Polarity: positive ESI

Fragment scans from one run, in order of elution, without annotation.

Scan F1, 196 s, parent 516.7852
89.059 : 25%, 133.085 : 15%, 144.075 : 15%, 166.087 : 13%, 177.113 : 13%
178.116 : 3%, 188.104 : 12%, 191.125 : 3%, 210.117 : 9%, 211.172 : 5%
232.129 : 9%, 233.060 : 2%, 249.149 : 4%, 254.145 : 11%, 265.162 : 3%
276.154 : 6%, 291.118 : 3%, 298.160 : 4%, 505.291 : 17%, 505.793 : 7%
506.293 : 6%, 513.782 : 12%, 514.279 : 8%, 514.311 : 9%, 514.738 : 2%
514.804 : 2%, 515.273 : 3%, 516.786 : 100%

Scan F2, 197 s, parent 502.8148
89.059 : 86%, 102.067 : 19%, 124.079 : 15%, 126.096 : 9%, 133.085 : 100%
144.075 : 26%, 155.098 : 49%, 161.060 : 7%, 166.090 : 46%, 167.076 : 10%
175.097 : 8%, 177.113 : 45%, 188.105 : 27%, 199.124 : 11%, 210.117 : 20%
221.140 : 47%, 229.122 : 7%, 232.129 : 9%, 235.112 : 8%, 243.155 : 19%
249.149 : 14%, 265.156 : 8%, 277.138 : 7%, 298.160 : 7%, 309.191 : 12%
495.302 : 9%, 500.775 : 10%, 501.263 : 13%

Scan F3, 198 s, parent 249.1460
115.044 : 2%, 122.047 : 3%, 131.079 : 2%, 135.044 : 2%, 140.949 : 2%
153.037 : 2%, 165.081 : 2%, 170.078 : 3%, 173.124 : 2%, 175.120 : 2%
179.047 : 3%, 179.085 : 3%, 180.080 : 2%, 185.087 : 3%, 188.984 : 2%
191.084 : 5%, 204.050 : 2%, 207.044 : 2%, 212.080 : 2%, 213.157 : 2%
227.096 : 2%, 230.133 : 2%, 233.069 : 2%, 238.103 : 4%, 241.094 : 3%
247.073 : 2%, 247.127 : 3%, 249.147 : 100%

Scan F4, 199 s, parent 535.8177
89.060 : 81%, 90.062 : 14%, 117.089 : 8%, 133.085 : 75%, 166.090 : 24%
177.113 : 55%, 188.104 : 31%, 199.124 : 26%, 210.116 : 34%, 221.139 : 28%
232.128 : 29%, 254.140 : 29%, 265.161 : 15%, 276.156 : 53%, 298.166 : 10%
309.193 : 17%, 320.186 : 9%, 516.307 : 10%, 518.297 : 8%, 524.828 : 29%
525.317 : 14%, 527.304 : 100%, 527.808 : 64%, 528.813 : 15%, 533.277 : 13%
533.345 : 11%, 534.266 : 10%, 535.820 : 54%

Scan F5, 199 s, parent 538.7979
89.060 : 12%, 133.086 : 23%, 144.077 : 14%, 157.084 : 3%, 166.089 : 13%
177.117 : 4%, 185.080 : 3%, 188.104 : 12%, 207.096 : 3%, 210.117 : 5%
221.136 : 4%, 222.140 : 2%, 232.128 : 13%, 254.142 : 7%, 255.158 : 3%
276.151 : 7%, 287.140 : 3%, 298.169 : 5%, 461.270 : 4%, 525.279 : 3%
527.304 : 11%, 527.808 : 10%, 528.311 : 5%, 535.283 : 3%, 535.791 : 11%
536.314 : 13%, 536.795 : 5%, 538.798 : 100%

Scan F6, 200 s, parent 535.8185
80.055 : 20%, 89.057 : 64%, 117.089 : 15%, 133.086 : 100%, 166.089 : 86%
175.097 : 16%, 177.111 : 32%, 188.106 : 34%, 199.124 : 29%, 210.112 : 19%
221.138 : 59%, 232.129 : 50%, 243.146 : 23%, 254.146 : 63%, 265.172 : 19%
276.157 : 25%, 320.188 : 16%, 335.175 : 15%, 419.244 : 17%, 521.274 : 15%
524.822 : 33%, 525.326 : 15%, 525.358 : 15%, 527.307 : 31%, 527.809 : 37%
528.303 : 24%, 533.267 : 28%, 535.811 : 53%

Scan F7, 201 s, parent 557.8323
89.059 : 49%, 124.079 : 11%, 131.066 : 11%, 133.085 : 90%, 134.086 : 15%
137.057 : 10%, 144.078 : 16%, 177.113 : 49%, 179.079 : 9%, 188.103 : 23%
189.045 : 10%, 210.114 : 18%, 221.139 : 19%, 232.131 : 32%, 243.145 : 11%
254.143 : 37%, 265.161 : 15%, 276.160 : 28%, 298.170 : 17%, 320.181 : 11%
527.319 : 13%, 538.326 : 16%, 546.843 : 28%, 547.344 : 30%, 549.317 : 100%
549.820 : 50%, 550.304 : 10%, 555.353 : 15%

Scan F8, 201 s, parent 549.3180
87.043 : 7%, 89.058 : 73%, 102.067 : 7%, 111.070 : 5%, 131.066 : 5%
133.085 : 100%, 144.075 : 11%, 155.104 : 5%, 166.090 : 35%, 177.110 : 62%
188.103 : 44%, 199.130 : 5%, 210.115 : 23%, 221.137 : 23%, 232.130 : 30%
241.134 : 6%, 243.151 : 13%, 254.139 : 8%, 263.137 : 5%, 265.156 : 8%
283.173 : 5%, 309.190 : 8%, 351.150 : 5%, 445.220 : 6%, 538.827 : 6%
547.257 : 6%, 547.284 : 6%, 547.330 : 10%

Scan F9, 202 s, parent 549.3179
87.035 : 12%, 89.059 : 100%, 133.084 : 80%, 144.077 : 29%, 151.037 : 13%
155.096 : 18%, 166.089 : 36%, 177.111 : 50%, 188.072 : 14%, 188.101 : 40%
206.239 : 12%, 210.118 : 48%, 217.104 : 12%, 221.137 : 54%, 232.130 : 31%
243.150 : 23%, 287.178 : 19%, 288.195 : 12%, 298.168 : 16%, 323.104 : 12%
325.107 : 21%, 349.203 : 12%, 355.123 : 12%, 357.116 : 12%, 360.135 : 12%
493.295 : 12%, 547.242 : 21%, 547.338 : 18%

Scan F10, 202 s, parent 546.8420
89.059 : 100%, 90.060 : 14%, 117.089 : 13%, 133.085 : 80%, 137.061 : 12%
155.102 : 23%, 166.091 : 18%, 177.108 : 53%, 188.102 : 14%, 199.123 : 34%
210.118 : 17%, 219.027 : 12%, 221.043 : 17%, 221.134 : 59%, 222.144 : 13%
232.127 : 23%, 237.153 : 18%, 247.032 : 14%, 264.154 : 14%, 278.060 : 12%
349.125 : 15%, 391.210 : 13%, 419.186 : 13%, 442.709 : 13%, 503.317 : 14%
529.343 : 16%, 545.220 : 15%, 545.294 : 24%

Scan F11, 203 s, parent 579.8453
89.060 : 69%, 133.085 : 66%, 144.077 : 14%, 166.088 : 29%, 177.111 : 45%
181.084 : 10%, 184.074 : 42%, 188.104 : 13%, 209.084 : 19%, 210.114 : 31%
221.139 : 24%, 232.128 : 45%, 240.109 : 9%, 254.140 : 24%, 267.156 : 10%
276.158 : 20%, 298.166 : 19%, 320.176 : 11%, 547.344 : 11%, 568.854 : 32%
569.352 : 16%, 569.855 : 12%, 571.331 : 80%, 571.838 : 38%, 572.322 : 10%
577.365 : 18%, 577.871 : 15%, 579.844 : 100%

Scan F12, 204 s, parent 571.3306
87.045 : 7%, 89.059 : 54%, 133.086 : 63%, 144.075 : 17%, 166.063 : 5%
166.091 : 23%, 177.111 : 39%, 178.114 : 7%, 184.072 : 100%, 185.075 : 8%
188.102 : 28%, 199.123 : 14%, 210.114 : 17%, 221.136 : 22%, 232.131 : 11%
243.153 : 10%, 254.143 : 14%, 265.169 : 8%, 276.153 : 9%, 287.179 : 4%
341.215 : 5%, 349.197 : 5%, 467.188 : 5%, 560.847 : 7%, 568.287 : 5%
568.858 : 8%, 569.202 : 5%, 569.323 : 9%

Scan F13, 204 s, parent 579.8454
89.058 : 76%, 133.084 : 73%, 153.055 : 15%, 166.089 : 51%, 177.111 : 45%
184.072 : 49%, 188.103 : 22%, 209.077 : 30%, 210.114 : 29%, 232.127 : 20%
243.146 : 24%, 251.139 : 16%, 254.140 : 43%, 265.160 : 21%, 276.158 : 20%
298.164 : 23%, 339.128 : 19%, 453.203 : 15%, 481.261 : 14%, 526.769 : 13%
568.857 : 14%, 569.360 : 21%, 571.331 : 100%, 571.832 : 39%, 572.325 : 28%
577.358 : 13%, 577.869 : 13%, 579.844 : 82%

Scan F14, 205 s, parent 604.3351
89.060 : 7%, 90.064 : 1%, 133.085 : 7%, 134.089 : 2%, 144.074 : 4%
166.089 : 6%, 177.113 : 6%, 188.102 : 6%, 210.118 : 4%, 221.136 : 2%
232.129 : 7%, 254.142 : 2%, 276.157 : 3%, 298.169 : 2%, 335.180 : 1%
349.198 : 1%, 463.264 : 1%, 525.284 : 1%, 588.331 : 1%, 593.347 : 12%
593.843 : 7%, 594.349 : 4%, 594.840 : 2%, 595.351 : 1%, 601.327 : 10%
601.852 : 24%, 602.361 : 20%, 604.334 : 100%

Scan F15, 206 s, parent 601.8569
89.058 : 68%, 133.085 : 71%, 144.076 : 15%, 155.100 : 7%, 166.089 : 19%
177.109 : 39%, 178.110 : 7%, 188.103 : 20%, 210.116 : 14%, 232.128 : 17%
254.142 : 16%, 265.164 : 14%, 276.152 : 14%, 298.168 : 12%, 307.169 : 8%
309.191 : 13%, 320.176 : 10%, 404.154 : 7%, 582.350 : 11%, 590.862 : 22%
591.373 : 12%, 591.880 : 11%, 593.348 : 53%, 593.844 : 40%, 594.351 : 10%
599.383 : 14%, 599.877 : 10%, 601.855 : 100%

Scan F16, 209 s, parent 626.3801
87.043 : 8%, 89.059 : 42%, 117.090 : 6%, 124.080 : 4%, 133.085 : 77%
134.089 : 5%, 146.093 : 6%, 155.099 : 21%, 168.107 : 4%, 175.097 : 7%
177.112 : 54%, 178.117 : 5%, 199.125 : 28%, 221.138 : 33%, 243.152 : 26%
265.165 : 14%, 287.181 : 5%, 309.190 : 4%, 397.236 : 5%, 541.011 : 7%
615.360 : 7%, 622.022 : 5%, 623.032 : 100%, 623.332 : 13%, 623.870 : 11%
624.032 : 33%, 624.365 : 8%, 624.874 : 6%

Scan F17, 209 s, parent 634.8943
87.042 : 8%, 89.060 : 69%, 114.063 : 10%, 124.079 : 15%, 133.085 : 100%
144.074 : 18%, 146.091 : 10%, 155.098 : 9%, 166.090 : 53%, 175.096 : 8%
177.112 : 88%, 183.062 : 9%, 188.102 : 27%, 199.128 : 10%, 210.116 : 8%
221.137 : 30%, 232.129 : 18%, 243.156 : 19%, 254.144 : 21%, 265.163 : 28%
276.155 : 14%, 295.686 : 9%, 321.160 : 8%, 353.218 : 9%, 397.252 : 10%
407.202 : 14%, 633.328 : 12%, 634.896 : 26%

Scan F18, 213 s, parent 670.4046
87.043 : 16%, 89.060 : 81%, 102.069 : 14%, 124.079 : 9%, 131.069 : 11%
133.085 : 100%, 146.095 : 12%, 155.098 : 18%, 177.113 : 58%, 181.043 : 8%
199.126 : 29%, 219.127 : 7%, 221.136 : 33%, 265.166 : 17%, 266.172 : 7%
287.175 : 12%, 287.688 : 7%, 307.169 : 8%, 309.192 : 15%, 349.157 : 8%
353.219 : 10%, 441.267 : 8%, 617.417 : 7%, 659.391 : 10%, 667.367 : 49%
667.898 : 30%, 668.265 : 9%, 668.396 : 29%

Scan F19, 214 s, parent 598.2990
86.095 : 5%, 124.998 : 4%, 169.055 : 2%, 184.073 : 100%, 185.073 : 5%
299.108 : 2%, 337.198 : 2%, 353.159 : 3%, 595.348 : 4%, 596.330 : 3%
598.299 : 63%

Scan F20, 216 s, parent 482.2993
80.054 : 12%, 87.045 : 10%, 89.059 : 67%, 102.068 : 23%, 124.080 : 18%
131.067 : 6%, 133.085 : 100%, 144.077 : 16%, 146.093 : 13%, 153.092 : 5%
155.099 : 28%, 164.098 : 6%, 166.088 : 22%, 168.104 : 6%, 175.095 : 9%
177.111 : 55%, 188.102 : 25%, 190.120 : 6%, 199.124 : 15%, 210.114 : 14%
221.137 : 28%, 232.127 : 7%, 243.161 : 8%, 249.154 : 6%, 265.164 : 12%
469.291 : 5%, 479.264 : 6%, 480.267 : 7%

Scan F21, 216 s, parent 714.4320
80.055 : 25%, 87.043 : 37%, 89.060 : 97%, 133.085 : 100%, 134.088 : 18%
155.103 : 31%, 168.105 : 14%, 177.111 : 52%, 185.072 : 14%, 199.124 : 59%
201.111 : 15%, 221.137 : 46%, 223.135 : 21%, 243.151 : 33%, 265.165 : 33%
351.215 : 22%, 352.216 : 21%, 353.215 : 15%, 389.186 : 15%, 393.211 : 20%
397.245 : 27%, 451.261 : 14%, 485.283 : 16%, 711.394 : 53%, 711.922 : 58%
712.346 : 15%, 712.391 : 32%, 712.914 : 27%

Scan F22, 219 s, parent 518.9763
89.058 : 100%, 90.062 : 14%, 124.082 : 12%, 133.085 : 88%, 137.072 : 10%
144.075 : 30%, 146.091 : 28%, 155.098 : 11%, 166.090 : 78%, 175.089 : 15%
177.113 : 76%, 178.113 : 15%, 188.103 : 52%, 199.092 : 11%, 199.123 : 14%
210.117 : 45%, 219.113 : 11%, 221.136 : 35%, 232.127 : 24%, 254.143 : 31%
255.143 : 10%, 265.162 : 11%, 276.162 : 25%, 298.176 : 10%, 516.293 : 19%
517.280 : 14%

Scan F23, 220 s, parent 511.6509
87.045 : 17%, 89.059 : 69%, 90.063 : 7%, 102.067 : 15%, 103.071 : 8%
124.083 : 26%, 131.071 : 7%, 133.087 : 100%, 141.087 : 7%, 144.078 : 29%
146.097 : 11%, 155.101 : 37%, 166.089 : 45%, 177.111 : 86%, 178.108 : 10%
188.104 : 43%, 199.124 : 22%, 210.115 : 17%, 221.137 : 50%, 243.148 : 10%
254.144 : 13%, 255.142 : 9%, 265.163 : 12%, 393.197 : 14%, 397.250 : 9%
495.289 : 8%, 509.233 : 13%, 509.284 : 23%

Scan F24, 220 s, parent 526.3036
80.053 : 9%, 87.043 : 11%, 89.059 : 53%, 102.066 : 19%, 124.080 : 23%
133.086 : 100%, 134.090 : 8%, 144.077 : 25%, 146.091 : 9%, 155.098 : 16%
166.087 : 28%, 168.107 : 7%, 177.111 : 68%, 188.104 : 18%, 193.115 : 6%
199.120 : 11%, 210.116 : 19%, 221.140 : 21%, 232.129 : 15%, 243.152 : 9%
254.142 : 12%, 265.165 : 10%, 279.819 : 10%, 320.185 : 7%, 349.174 : 7%
393.207 : 7%, 523.263 : 8%, 524.252 : 6%

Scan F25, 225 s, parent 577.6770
80.054 : 44%, 89.059 : 100%, 102.068 : 16%, 111.072 : 17%, 124.080 : 45%
131.061 : 13%, 133.087 : 94%, 144.076 : 27%, 146.089 : 22%, 155.098 : 13%
166.090 : 39%, 168.114 : 17%, 177.112 : 96%, 188.101 : 19%, 199.122 : 50%
210.110 : 12%, 213.046 : 13%, 221.136 : 72%, 232.126 : 16%, 243.151 : 24%
254.152 : 12%, 265.168 : 14%, 276.154 : 13%, 328.166 : 12%, 347.185 : 18%
349.186 : 13%, 567.284 : 12%, 575.318 : 27%

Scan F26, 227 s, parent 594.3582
80.054 : 11%, 87.043 : 9%, 89.058 : 59%, 102.065 : 12%, 117.088 : 9%
124.079 : 21%, 131.073 : 14%, 133.085 : 100%, 134.088 : 12%, 146.093 : 44%
155.097 : 60%, 166.086 : 14%, 167.067 : 11%, 168.108 : 14%, 177.111 : 61%
184.051 : 8%, 188.102 : 18%, 199.125 : 50%, 217.166 : 9%, 219.125 : 9%
221.136 : 34%, 232.134 : 9%, 243.152 : 13%, 265.144 : 17%, 265.172 : 13%
591.299 : 21%, 591.350 : 15%, 592.349 : 22%

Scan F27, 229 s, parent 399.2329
89.060 : 23%, 99.076 : 8%, 111.075 : 9%, 127.003 : 8%, 144.109 : 8%
147.111 : 8%, 149.092 : 9%, 167.108 : 14%, 181.053 : 14%, 207.071 : 10%
209.110 : 21%, 237.162 : 9%, 245.113 : 10%, 247.079 : 9%, 258.192 : 9%
261.222 : 8%, 293.212 : 25%, 307.116 : 9%, 348.187 : 9%, 355.127 : 10%
361.264 : 16%, 364.248 : 8%, 365.219 : 9%, 366.245 : 9%, 380.282 : 8%
397.199 : 15%, 397.229 : 15%, 399.237 : 100%

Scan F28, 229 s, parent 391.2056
125.096 : 4%, 127.093 : 4%, 139.040 : 4%, 154.066 : 4%, 160.058 : 4%
167.082 : 4%, 175.114 : 4%, 184.074 : 8%, 195.015 : 4%, 220.174 : 4%
222.114 : 4%, 225.104 : 4%, 231.058 : 4%, 249.154 : 5%, 274.128 : 5%
317.201 : 4%, 332.143 : 5%, 352.143 : 5%, 354.190 : 4%, 355.190 : 6%
371.188 : 9%, 373.192 : 5%, 373.213 : 7%, 375.213 : 4%, 375.260 : 5%
389.190 : 26%, 389.235 : 7%, 391.208 : 100%

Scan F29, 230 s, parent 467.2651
89.058 : 9%, 99.045 : 10%, 102.070 : 9%, 121.062 : 10%, 133.086 : 30%
151.082 : 8%, 177.109 : 9%, 183.103 : 15%, 211.094 : 12%, 225.075 : 9%
229.140 : 18%, 249.108 : 11%, 251.125 : 44%, 251.159 : 11%, 252.126 : 13%
265.162 : 9%, 291.158 : 8%, 293.141 : 26%, 309.169 : 15%, 325.139 : 10%
351.174 : 14%, 405.212 : 9%, 449.262 : 10%, 464.235 : 9%, 464.270 : 11%
465.195 : 18%, 465.243 : 63%, 467.261 : 100%

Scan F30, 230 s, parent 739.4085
133.089 : 14%, 145.088 : 7%, 167.111 : 7%, 177.107 : 11%, 178.115 : 7%
184.067 : 14%, 223.094 : 7%, 235.049 : 7%, 243.153 : 7%, 291.163 : 8%
379.203 : 11%, 389.188 : 8%, 409.256 : 7%, 412.218 : 8%, 439.233 : 13%
441.183 : 6%, 447.239 : 9%, 469.314 : 7%, 475.209 : 7%, 487.119 : 7%
518.157 : 6%, 639.221 : 8%, 699.344 : 7%, 737.276 : 7%, 737.314 : 8%
737.392 : 18%, 737.446 : 12%, 739.410 : 100%

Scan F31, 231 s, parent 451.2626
123.041 : 3%, 163.068 : 2%, 169.105 : 4%, 171.100 : 3%, 183.099 : 2%
193.119 : 5%, 195.139 : 3%, 207.101 : 2%, 214.988 : 2%, 245.137 : 4%
249.111 : 3%, 249.147 : 3%, 251.126 : 3%, 308.999 : 3%, 333.161 : 2%
335.180 : 23%, 336.187 : 3%, 349.204 : 3%, 377.187 : 4%, 389.242 : 2%
393.223 : 6%, 394.230 : 3%, 419.241 : 3%, 431.249 : 3%, 431.290 : 3%
433.254 : 3%, 449.252 : 35%, 451.265 : 100%

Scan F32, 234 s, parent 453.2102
102.070 : 3%, 125.097 : 3%, 149.086 : 3%, 167.104 : 3%, 191.097 : 3%
193.122 : 3%, 195.099 : 5%, 209.077 : 9%, 227.075 : 4%, 251.126 : 10%
252.140 : 3%, 264.169 : 3%, 291.133 : 3%, 309.090 : 3%, 309.165 : 8%
335.180 : 24%, 336.182 : 7%, 349.195 : 3%, 377.187 : 5%, 383.190 : 4%
393.222 : 5%, 433.254 : 4%, 434.761 : 3%, 450.262 : 4%, 450.336 : 3%
451.205 : 8%, 451.265 : 100%, 453.208 : 48%

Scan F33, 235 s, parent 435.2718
83.046 : 3%, 89.039 : 2%, 89.063 : 2%, 97.107 : 2%, 99.045 : 2%
125.091 : 2%, 133.099 : 3%, 137.096 : 3%, 157.087 : 3%, 202.099 : 2%
215.123 : 2%, 219.065 : 2%, 219.113 : 2%, 231.128 : 4%, 276.211 : 2%
319.149 : 10%, 346.254 : 2%, 361.201 : 2%, 383.210 : 3%, 399.218 : 2%
415.218 : 3%, 417.255 : 4%, 418.258 : 2%, 427.230 : 3%, 433.250 : 19%
433.338 : 2%, 433.753 : 2%, 435.270 : 100%

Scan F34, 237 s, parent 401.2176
83.084 : 6%, 125.097 : 9%, 133.103 : 4%, 143.102 : 4%, 145.111 : 5%
157.082 : 8%, 160.112 : 4%, 171.109 : 7%, 172.103 : 5%, 189.107 : 5%
203.071 : 4%, 203.146 : 4%, 216.108 : 4%, 217.142 : 7%, 227.130 : 8%
228.131 : 5%, 243.066 : 5%, 245.136 : 5%, 273.189 : 5%, 285.070 : 4%
290.900 : 4%, 307.210 : 4%, 311.130 : 5%, 383.207 : 11%, 384.273 : 5%
387.236 : 7%, 399.227 : 12%, 401.218 : 100%

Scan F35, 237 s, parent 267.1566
123.116 : 11%, 129.039 : 6%, 137.054 : 5%, 147.083 : 6%, 147.119 : 5%
153.050 : 6%, 153.127 : 5%, 190.079 : 9%, 195.092 : 5%, 202.111 : 7%
207.134 : 5%, 215.024 : 5%, 215.092 : 5%, 217.809 : 5%, 219.143 : 8%
223.215 : 7%, 227.120 : 7%, 231.111 : 5%, 236.107 : 5%, 236.166 : 6%
238.120 : 6%, 239.085 : 5%, 241.124 : 5%, 249.144 : 11%, 256.166 : 7%
259.125 : 6%, 265.143 : 5%, 267.158 : 100%

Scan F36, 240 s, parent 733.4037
121.065 : 8%, 165.092 : 8%, 204.139 : 5%, 238.080 : 6%, 255.059 : 6%
287.069 : 6%, 315.090 : 6%, 317.237 : 5%, 359.190 : 8%, 373.205 : 9%
376.172 : 6%, 387.187 : 8%, 387.238 : 11%, 392.248 : 7%, 405.230 : 10%
407.171 : 7%, 407.212 : 15%, 410.679 : 6%, 427.236 : 6%, 453.147 : 7%
475.727 : 5%, 569.286 : 6%, 636.854 : 5%, 653.237 : 6%, 690.861 : 6%
731.368 : 5%, 731.408 : 8%, 733.404 : 100%

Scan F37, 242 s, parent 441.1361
92.047 : 12%, 96.050 : 7%, 109.102 : 7%, 113.094 : 7%, 123.041 : 9%
130.016 : 11%, 139.113 : 25%, 143.104 : 9%, 153.090 : 11%, 156.014 : 45%
161.096 : 8%, 183.175 : 10%, 193.123 : 15%, 229.128 : 9%, 237.105 : 7%
268.121 : 27%, 279.156 : 7%, 285.021 : 57%, 286.022 : 11%, 287.019 : 8%
344.243 : 7%, 391.272 : 7%, 423.130 : 100%, 424.133 : 7%, 425.089 : 10%
425.123 : 16%, 439.218 : 7%, 441.135 : 24%

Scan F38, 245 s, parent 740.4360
124.996 : 9%, 126.003 : 11%, 126.094 : 11%, 184.073 : 100%, 185.077 : 11%
201.116 : 9%, 208.070 : 13%, 235.132 : 9%, 251.125 : 11%, 267.090 : 11%
277.148 : 10%, 314.091 : 9%, 325.241 : 10%, 371.220 : 12%, 387.123 : 10%
423.158 : 11%, 434.230 : 10%, 518.695 : 11%, 540.373 : 10%, 644.245 : 12%
704.413 : 9%, 722.437 : 11%, 723.446 : 11%, 737.353 : 12%, 737.435 : 29%
737.489 : 12%, 738.383 : 15%, 740.435 : 71%

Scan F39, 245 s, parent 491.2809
107.048 : 20%, 141.121 : 27%, 143.082 : 21%, 143.112 : 22%, 165.097 : 20%
181.085 : 24%, 185.147 : 17%, 191.106 : 26%, 227.130 : 24%, 245.137 : 18%
248.092 : 20%, 265.139 : 17%, 267.123 : 26%, 283.157 : 35%, 309.152 : 16%
335.179 : 19%, 345.329 : 17%, 347.652 : 20%, 370.165 : 17%, 373.199 : 23%
423.096 : 17%, 455.281 : 25%, 471.201 : 16%, 471.263 : 32%, 471.347 : 16%
475.299 : 23%, 489.246 : 100%, 489.284 : 68%

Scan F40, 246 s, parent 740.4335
125.000 : 9%, 137.056 : 6%, 149.092 : 8%, 184.073 : 100%, 185.074 : 7%
207.100 : 7%, 213.030 : 6%, 216.141 : 6%, 237.128 : 6%, 281.038 : 7%
308.194 : 5%, 310.120 : 8%, 316.058 : 6%, 338.095 : 10%, 363.178 : 5%
381.179 : 7%, 390.258 : 6%, 403.179 : 6%, 418.275 : 6%, 458.055 : 7%
483.371 : 5%, 737.369 : 16%, 737.417 : 19%, 738.233 : 6%, 738.338 : 9%
738.440 : 5%, 738.478 : 6%, 740.435 : 78%

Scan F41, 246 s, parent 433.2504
123.041 : 6%, 125.094 : 9%, 141.085 : 5%, 151.074 : 5%, 164.046 : 5%
167.053 : 5%, 180.070 : 5%, 181.050 : 7%, 183.023 : 5%, 189.117 : 5%
220.096 : 7%, 223.106 : 7%, 227.130 : 38%, 233.116 : 5%, 245.137 : 37%
255.031 : 6%, 282.095 : 5%, 289.179 : 6%, 319.141 : 6%, 379.221 : 4%
397.212 : 6%, 413.218 : 9%, 415.232 : 11%, 417.251 : 9%, 431.197 : 7%
431.231 : 16%, 431.299 : 9%, 433.255 : 100%

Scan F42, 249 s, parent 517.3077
85.067 : 10%, 125.095 : 12%, 143.108 : 15%, 161.092 : 12%, 163.083 : 11%
177.113 : 11%, 203.133 : 11%, 205.120 : 12%, 220.112 : 11%, 227.126 : 10%
254.135 : 12%, 273.187 : 11%, 293.162 : 12%, 319.159 : 17%, 349.179 : 11%
369.208 : 10%, 373.163 : 13%, 375.233 : 11%, 386.666 : 11%, 401.243 : 10%
402.192 : 10%, 451.723 : 11%, 485.326 : 15%, 514.256 : 13%, 514.821 : 16%
515.197 : 14%, 515.284 : 31%, 517.312 : 100%

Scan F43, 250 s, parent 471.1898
93.064 : 7%, 99.043 : 8%, 133.083 : 6%, 139.081 : 6%, 141.087 : 7%
151.109 : 5%, 184.075 : 5%, 192.092 : 5%, 209.048 : 13%, 223.070 : 5%
227.058 : 23%, 227.126 : 7%, 233.074 : 7%, 241.104 : 5%, 245.069 : 16%
245.135 : 5%, 246.067 : 8%, 283.086 : 5%, 301.093 : 19%, 315.178 : 7%
335.179 : 7%, 399.685 : 7%, 453.256 : 10%, 455.220 : 7%, 468.233 : 7%
468.261 : 12%, 469.265 : 12%, 471.188 : 100%

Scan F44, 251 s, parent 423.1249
79.052 : 9%, 99.049 : 11%, 101.059 : 13%, 113.058 : 7%, 132.016 : 7%
139.111 : 41%, 149.081 : 7%, 156.008 : 29%, 157.077 : 7%, 165.023 : 8%
165.083 : 7%, 177.084 : 11%, 201.115 : 9%, 227.160 : 7%, 235.132 : 8%
268.122 : 28%, 285.019 : 100%, 286.020 : 20%, 287.015 : 44%, 287.169 : 11%
295.099 : 8%, 328.176 : 7%, 339.138 : 7%, 391.211 : 12%, 405.241 : 15%
406.230 : 7%, 421.248 : 38%, 423.126 : 60%

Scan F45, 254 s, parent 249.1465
96.050 : 6%, 97.060 : 6%, 99.080 : 8%, 113.062 : 6%, 116.071 : 6%
125.088 : 8%, 129.073 : 7%, 141.091 : 7%, 144.088 : 8%, 147.010 : 9%
167.104 : 8%, 171.054 : 7%, 181.103 : 10%, 191.078 : 8%, 191.144 : 5%
203.183 : 7%, 215.054 : 7%, 218.013 : 8%, 223.171 : 6%, 229.141 : 12%
232.141 : 8%, 233.116 : 7%, 245.067 : 8%, 247.063 : 7%, 249.147 : 100%

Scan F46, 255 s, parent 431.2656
95.085 : 10%, 123.112 : 11%, 133.061 : 10%, 138.098 : 9%, 149.129 : 10%
152.033 : 12%, 155.105 : 11%, 177.119 : 12%, 215.165 : 10%, 227.125 : 19%
243.073 : 11%, 243.119 : 10%, 245.147 : 13%, 307.153 : 10%, 315.189 : 11%
328.206 : 12%, 338.194 : 10%, 387.130 : 10%, 395.284 : 14%, 399.238 : 12%
411.178 : 17%, 415.251 : 11%, 416.293 : 10%, 417.266 : 10%, 429.183 : 10%
429.238 : 13%, 429.268 : 30%, 431.260 : 100%

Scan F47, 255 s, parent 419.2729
95.057 : 12%, 123.117 : 9%, 125.095 : 13%, 139.110 : 19%, 171.107 : 10%
177.110 : 12%, 185.123 : 24%, 187.070 : 9%, 203.047 : 11%, 203.127 : 17%
208.075 : 11%, 217.164 : 10%, 231.124 : 12%, 231.157 : 20%, 243.064 : 10%
244.080 : 9%, 244.119 : 11%, 246.114 : 11%, 259.155 : 12%, 321.219 : 10%
322.699 : 16%, 400.235 : 14%, 401.247 : 43%, 403.210 : 11%, 403.238 : 12%
417.225 : 62%, 417.260 : 52%, 419.277 : 100%

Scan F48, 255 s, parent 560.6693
89.060 : 34%, 111.075 : 41%, 127.017 : 49%, 133.086 : 55%, 142.074 : 39%
145.102 : 100%, 155.096 : 36%, 159.121 : 34%, 161.094 : 38%, 169.059 : 42%
175.133 : 50%, 197.080 : 38%, 221.133 : 39%, 245.169 : 38%, 263.163 : 45%
267.209 : 41%, 286.120 : 39%, 291.165 : 42%, 356.120 : 34%, 366.712 : 38%
380.214 : 50%, 387.233 : 61%, 415.189 : 34%, 457.210 : 45%, 460.737 : 35%
527.312 : 55%, 545.336 : 36%, 558.315 : 57%

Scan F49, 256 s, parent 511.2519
98.111 : 7%, 99.064 : 7%, 119.080 : 9%, 131.082 : 7%, 149.092 : 8%
149.144 : 8%, 183.101 : 10%, 231.084 : 6%, 245.143 : 7%, 245.966 : 6%
281.195 : 7%, 285.139 : 10%, 288.252 : 8%, 291.140 : 6%, 304.159 : 7%
307.144 : 9%, 365.202 : 7%, 370.159 : 8%, 407.201 : 9%, 419.897 : 9%
442.126 : 7%, 479.339 : 7%, 493.743 : 7%, 494.304 : 9%, 508.286 : 11%
509.262 : 26%, 509.311 : 32%, 511.249 : 100%

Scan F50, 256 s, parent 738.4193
104.106 : 6%, 181.094 : 7%, 184.048 : 6%, 184.073 : 100%, 185.028 : 8%
318.158 : 10%, 325.170 : 8%, 338.182 : 7%, 389.183 : 9%, 390.128 : 7%
393.232 : 8%, 399.208 : 8%, 412.171 : 6%, 435.279 : 13%, 449.254 : 7%
465.202 : 7%, 467.229 : 6%, 469.237 : 9%, 478.228 : 6%, 535.320 : 7%
557.700 : 7%, 592.206 : 7%, 609.347 : 6%, 720.410 : 6%, 735.372 : 8%
735.448 : 15%, 735.523 : 6%, 738.428 : 25%

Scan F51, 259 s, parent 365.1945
83.054 : 8%, 99.043 : 14%, 109.063 : 16%, 135.085 : 10%, 139.073 : 12%
152.115 : 10%, 153.094 : 8%, 165.092 : 17%, 167.069 : 11%, 171.115 : 11%
210.154 : 9%, 243.094 : 8%, 247.130 : 10%, 261.178 : 8%, 265.138 : 9%
267.159 : 10%, 279.127 : 10%, 322.980 : 8%, 345.173 : 9%, 347.175 : 10%
348.152 : 8%, 348.233 : 8%, 349.189 : 13%, 356.178 : 8%, 357.106 : 8%
363.166 : 17%, 363.225 : 12%, 365.195 : 100%
